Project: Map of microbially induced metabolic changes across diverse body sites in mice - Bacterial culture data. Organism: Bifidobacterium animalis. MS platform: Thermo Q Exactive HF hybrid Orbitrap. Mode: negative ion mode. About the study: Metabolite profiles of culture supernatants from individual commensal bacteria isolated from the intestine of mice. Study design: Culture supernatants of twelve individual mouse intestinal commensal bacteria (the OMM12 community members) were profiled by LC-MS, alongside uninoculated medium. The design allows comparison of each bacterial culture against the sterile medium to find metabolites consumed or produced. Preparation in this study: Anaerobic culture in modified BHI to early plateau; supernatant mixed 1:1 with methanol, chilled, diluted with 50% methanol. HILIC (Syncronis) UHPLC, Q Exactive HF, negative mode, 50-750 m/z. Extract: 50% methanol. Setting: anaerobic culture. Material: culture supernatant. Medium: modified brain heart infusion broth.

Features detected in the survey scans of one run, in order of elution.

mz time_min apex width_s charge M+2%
319.089 7.81 2.0e4 6 1 -
373.207 7.81 1.7e4 6 1 -
278.113 7.82 5.3e4 3 1 -
304.129 7.82 2.3e4 5 1 -
431.249 7.82 1.1e4 4 - -
287.067 7.84 9.6e4 4 1 -
495.187 7.84 9.3e4 5 1 4
112.963 7.84 4.2e4 11 - -
357.213 7.84 3.1e4 4 - -
173.092 7.84 2.8e4 5 - -
215.103 7.84 2.3e4 8 - -
366.163 7.84 2.2e4 5 - -
384.173 7.84 1.6e4 5 - -
563.174 7.84 1.4e4 6 1 -
429.177 7.84 1.1e4 3 - -
323.082 7.85 4.1e4 5 1 -
271.069 7.85 2.3e4 5 - -
143.118 7.85 2.0e4 5 - -
188.105 7.85 1.9e4 5 - -
397.205 7.85 1.3e4 3 - -
358.124 7.86 1.7e4 5 - -
363.187 7.88 1.9e4 3 - -
540.229 7.88 1.5e4 3 - -
260.103 7.88 1.4e4 3 - -
178.880 7.89 6.0e4 12 - -
279.097 7.89 5.8e4 4 1 -
247.808 7.89 5.0e4 8 - -
249.807 7.89 2.3e4 8 - -
159.869 7.90 3.8e4 8 - -
180.878 7.90 2.6e4 8 - -
121.913 7.90 2.2e4 15 - -
415.218 7.90 2.1e4 6 1 -
336.155 7.90 1.7e4 6 1 -
277.118 7.90 1.7e4 3 - -
643.310 7.91 7.5e4 5 1 -
281.110 7.91 6.2e4 3 - -
401.128 7.91 5.1e4 10 - -
306.093 7.91 4.9e4 65 - -
315.166 7.91 2.2e4 3 - -
316.132 7.91 1.9e4 4 - -
349.098 7.91 1.3e4 3 - -
439.218 7.91 1.3e4 8 1 -
665.292 7.91 1.2e4 4 - -
531.258 7.91 1.2e4 3 - -
329.181 7.91 1.2e4 3 - -
387.223 7.91 1.1e4 4 - -
112.963 7.93 3.1e4 9 - -
316.113 7.93 2.4e4 4 - -
356.181 7.93 2.3e4 5 1 -
292.129 7.93 2.0e4 4 - -
486.255 7.93 1.8e4 5 - -
317.077 7.93 1.8e4 4 - -
327.129 7.93 1.4e4 5 - -
417.233 7.93 1.1e4 3 - -
512.270 7.94 8.5e4 5 1 -
113.008 7.94 3.5e4 26 - -
324.080 7.94 3.4e4 5 1 -
226.801 7.94 2.9e4 10 - -
408.176 7.94 1.7e4 4 - -
273.087 7.94 1.6e4 4 - -
226.799 7.94 1.6e4 8 - -
98.906 7.94 1.4e4 14 - -
303.166 7.94 1.4e4 5 - -
123.911 7.94 1.2e4 13 - -
224.802 7.95 8.3e4 11 - -
134.864 7.95 7.4e4 9 - -
468.280 7.95 3.9e4 8 - -
343.197 7.95 3.1e4 4 - -
346.142 7.95 2.0e4 5 - -
644.339 7.95 1.8e4 5 - -
421.207 7.95 1.3e4 3 - -
444.244 7.95 1.3e4 4 - -
349.171 7.95 1.1e4 5 - -
270.145 7.96 5.5e4 5 1 -
134.865 7.96 5.0e4 9 - -
136.862 7.96 2.9e4 9 - -
326.132 7.96 1.6e4 3 - -
370.158 7.96 1.2e4 3 - -
400.218 7.98 8.0e4 3 1 -
260.103 7.98 3.2e4 3 - -
320.127 7.98 3.0e4 4 - -
319.090 7.98 2.3e4 4 - -
576.232 7.98 1.5e4 3 - -
146.082 7.98 1.5e4 5 - -
242.077 7.99 8.6e4 5 1 -
687.417 7.99 7.9e4 8 1 9
602.281 7.99 7.8e4 10 1 -
626.313 7.99 6.5e4 3 - -
314.171 7.99 6.2e4 3 1 -
206.102 7.99 5.6e4 5 1 -
378.176 7.99 4.5e4 3 - -
544.242 7.99 3.7e4 3 1 -
129.103 7.99 2.5e4 2 - -
212.114 7.99 2.3e4 3 - -
313.100 7.99 1.8e4 3 - -
408.080 7.99 1.6e4 15 - -
413.239 7.99 1.6e4 11 - -
174.089 7.99 1.4e4 2 - -
313.114 7.99 1.2e4 3 - -
479.212 7.99 1.1e4 3 - -
